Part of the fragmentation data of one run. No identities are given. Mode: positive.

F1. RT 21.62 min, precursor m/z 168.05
> 50 %:
100.96,102.96,124.97
15–50 %:
101.80,105.06,125.63,131.06,135.48,138.65,138.86,146.35,156.08

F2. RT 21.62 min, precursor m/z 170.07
> 50 %:
100.94,104.97,129.97
15–50 %:
102.95,108.97,110.96,116.05,124.97,141.13
4–15 %:
104.65,127.27,136.28,137.14,142.55,143.92,152.65,162.35

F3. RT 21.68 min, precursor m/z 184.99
> 50 %:
100.96
15–50 %:
102.95
4–15 %:
101.96,102.09,104.93,147.99,170.93,180.91
≤ 4 %:
101.01,101.21,120.96

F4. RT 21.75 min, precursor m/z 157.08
> 50 %:
103.96,138.95
4–15 %:
109.84,112.65,118.28,128.14,128.48,134.27,135.27,136.25,141.77,154.36

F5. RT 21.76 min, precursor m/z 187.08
> 50 %:
100.96
15–50 %:
102.96
4–15 %:
101.97,104.97,106.97,112.97,130.97,143.96
≤ 4 %:
110.07,111.48,115.05,117.06,129.96,163.81

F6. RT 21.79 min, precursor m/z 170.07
> 50 %:
104.95
15–50 %:
124.05,140.39
4–15 %:
102.95,106.82,107.42,117.03,121.53,121.80,140.18,140.93,150.09,165.30

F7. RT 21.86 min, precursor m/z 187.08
> 50 %:
100.96
15–50 %:
101.96,102.96
4–15 %:
128.96
≤ 4 %:
101.08,108.93,112.09,140.60

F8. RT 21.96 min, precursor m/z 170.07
> 50 %:
102.96,105.03
15–50 %:
133.03,134.90,142.92
4–15 %:
114.89,121.32,138.93,162.18,163.14,164.70

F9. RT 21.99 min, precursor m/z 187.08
> 50 %:
100.96
15–50 %:
102.96
4–15 %:
101.96,102.99,105.36,106.97,122.93,128.96,174.13
≤ 4 %:
101.08,112.97

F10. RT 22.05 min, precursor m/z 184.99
> 50 %:
100.96
15–50 %:
101.96
4–15 %:
102.95,119.05,120.97
≤ 4 %:
115.04

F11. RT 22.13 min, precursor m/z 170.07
> 50 %:
128.06,132.90,143.06
15–50 %:
100.96,102.95,114.95
4–15 %:
114.07,114.84,115.00,115.75,118.46,121.69,123.93,126.18,129.94,138.86,151.63,152.66,154.63,155.88,162.92

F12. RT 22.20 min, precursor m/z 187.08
> 50 %:
100.96
15–50 %:
102.96
4–15 %:
101.96,104.95,106.96,129.02,144.93
≤ 4 %:
101.08,101.16

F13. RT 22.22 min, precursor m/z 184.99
> 50 %:
100.96
4–15 %:
101.96,102.93,128.96
≤ 4 %:
101.35,102.54,104.93,105.93,122.95

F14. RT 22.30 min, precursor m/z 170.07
> 50 %:
145.96
15–50 %:
100.97,132.96
4–15 %:
101.80,105.49,123.68,136.73,152.30,157.01,161.32

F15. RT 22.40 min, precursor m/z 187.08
> 50 %:
100.96
15–50 %:
102.95
4–15 %:
101.97,103.95,132.97,176.87
≤ 4 %:
101.01,101.08,106.96,160.91

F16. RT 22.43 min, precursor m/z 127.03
> 50 %:
102.78,109.17,113.81
15–50 %:
102.21,118.19,118.60,125.00

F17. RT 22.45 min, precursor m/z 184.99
> 50 %:
100.96
15–50 %:
101.97,102.93
4–15 %:
101.64,104.93,104.97,128.96,172.11,182.92
≤ 4 %:
100.39,101.08,101.32,102.09,102.16,102.98,129.07

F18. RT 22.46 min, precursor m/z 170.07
> 50 %:
120.95,130.96,146.92,153.33
15–50 %:
111.79,118.22,120.98,121.15,144.93,156.71
4–15 %:
119.05,131.01,170.29

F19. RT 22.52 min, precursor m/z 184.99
> 50 %:
100.96
15–50 %:
102.95
4–15 %:
101.96,104.01,120.96
≤ 4 %:
100.24,106.96,110.93

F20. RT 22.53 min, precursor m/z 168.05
> 50 %:
100.96,103.01,161.92
15–50 %:
102.96,104.95,114.97,116.92,128.96
4–15 %:
105.16,108.54,109.19,128.56,149.71,150.20,153.71,160.34

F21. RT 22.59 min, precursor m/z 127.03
> 50 %:
102.96
15–50 %:
127.31
4–15 %:
108.83,120.37,121.39,123.29,125.24

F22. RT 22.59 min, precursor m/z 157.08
> 50 %:
129.07,143.09
15–50 %:
102.04,102.94,115.05
4–15 %:
100.29,101.96,104.29,115.73,123.44,135.94,136.31,136.92,143.23,143.55,145.64,148.20,151.57,156.99

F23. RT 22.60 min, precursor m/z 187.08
> 50 %:
100.96
4–15 %:
101.96,102.95,103.96,128.96,142.93,172.95
≤ 4 %:
102.29,131.90,163.94

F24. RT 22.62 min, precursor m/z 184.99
> 50 %:
100.96
4–15 %:
101.97,102.93
≤ 4 %:
101.08,104.92

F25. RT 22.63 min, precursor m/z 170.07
> 50 %:
151.44
15–50 %:
151.58,160.92
4–15 %:
100.96,102.55,109.96,109.99,110.20,128.57,129.97,148.56,151.61,151.72,151.76,161.50,170.08
≤ 4 %:
102.02,126.88,132.86

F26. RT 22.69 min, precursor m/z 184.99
> 50 %:
100.96
15–50 %:
101.96
4–15 %:
102.93,102.96,104.93,109.94,110.96
≤ 4 %:
100.70,101.08,145.96,182.92

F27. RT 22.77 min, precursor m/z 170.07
> 50 %:
102.95,109.96
15–50 %:
124.96
4–15 %:
102.18,103.00,107.34,124.25,125.01,127.99,130.97,134.15,140.14,144.22,151.51,163.79,166.66

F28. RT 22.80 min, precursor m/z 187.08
> 50 %:
100.96
15–50 %:
102.95
4–15 %:
101.96,104.93,135.06
≤ 4 %:
101.25,103.95,124.95,144.93,161.77

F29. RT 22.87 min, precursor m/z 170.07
> 50 %:
112.97
15–50 %:
130.89
4–15 %:
100.57,102.95,104.56,113.10,113.71,125.18,127.91,128.53,132.91,139.55,144.72,146.64,156.08

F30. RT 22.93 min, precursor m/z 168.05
> 50 %:
113.01,118.92
15–50 %:
100.96,101.95,110.93,119.96,122.00,122.96
4–15 %:
106.92,110.84,113.13,113.75,119.48,121.19,124.86,132.03,136.77,142.30,153.64

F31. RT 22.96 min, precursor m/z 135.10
> 50 %:
104.96
15–50 %:
107.06,108.07,125.73
4–15 %:
102.41,104.99,105.03,107.20,112.60,113.58,128.33

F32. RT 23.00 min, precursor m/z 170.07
> 50 %:
102.95,103.01
15–50 %:
104.97,123.03,128.96,137.12,137.13
4–15 %:
120.27,120.29,121.15,121.92,167.78

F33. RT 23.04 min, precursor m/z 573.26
> 50 %:
573.25
15–50 %:
343.14,501.23
4–15 %:
246.47,271.12,435.83
≤ 4 %:
100.05,144.91,172.91,253.10,267.85,270.92,286.92,296.40,304.02,306.29,307.87,320.85,330.96,337.51,344.14,353.77,353.91,366.88,382.83,392.79,396.77,399.86,413.18,429.21,444.88,477.03,485.19,488.80,502.24,544.84

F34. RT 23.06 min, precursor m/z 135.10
> 50 %:
104.95
15–50 %:
120.08,121.08,127.73
4–15 %:
107.85,107.94,109.32,115.79,130.17

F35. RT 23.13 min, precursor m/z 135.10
> 50 %:
102.95,121.09,130.96
15–50 %:
104.05,104.95,108.07,108.17
4–15 %:
100.48,106.67,129.95

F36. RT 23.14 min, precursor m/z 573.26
> 50 %:
573.26
15–50 %:
343.14,501.23
4–15 %:
271.12
≤ 4 %:
100.05,101.02,140.94,182.96,224.94,247.86,248.83,253.11,294.91,322.78,325.13,332.92,340.88,344.14,345.14,354.86,358.79,362.85,367.33,373.80,394.35,407.84,410.85,429.21,438.81,456.70,456.81,485.21,486.21,502.23,573.44,573.54

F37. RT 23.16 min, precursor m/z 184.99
> 50 %:
100.96
4–15 %:
102.93,126.94,128.96
≤ 4 %:
101.24,101.78,104.06,119.08,166.93,180.91

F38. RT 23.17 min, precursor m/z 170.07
> 50 %:
102.96
15–50 %:
103.05,139.95
4–15 %:
101.18,101.31,102.05,114.96,117.85,128.84,131.68,141.19,166.85

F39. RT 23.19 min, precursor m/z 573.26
> 50 %:
573.25
15–50 %:
343.14,501.23
4–15 %:
271.12,344.14,502.24
≤ 4 %:
116.88,122.87,195.10,224.94,248.93,253.09,272.94,289.12,293.78,325.13,350.83,356.30,389.83,390.88,408.77,408.83,413.19,414.18,415.79,419.35,440.78,444.80,463.78,468.24,485.23,502.57,502.98,550.77,573.55,573.60

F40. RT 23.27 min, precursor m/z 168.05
> 50 %:
102.96
15–50 %:
100.96,102.99
4–15 %:
101.20,117.66,117.81,119.28,144.37,165.55

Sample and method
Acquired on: 6530 QTOF/MS
Run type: blank
Dataset: sildenafil citrate in vitro metabolism data at human, rat, mouse, monkey, dog microsome
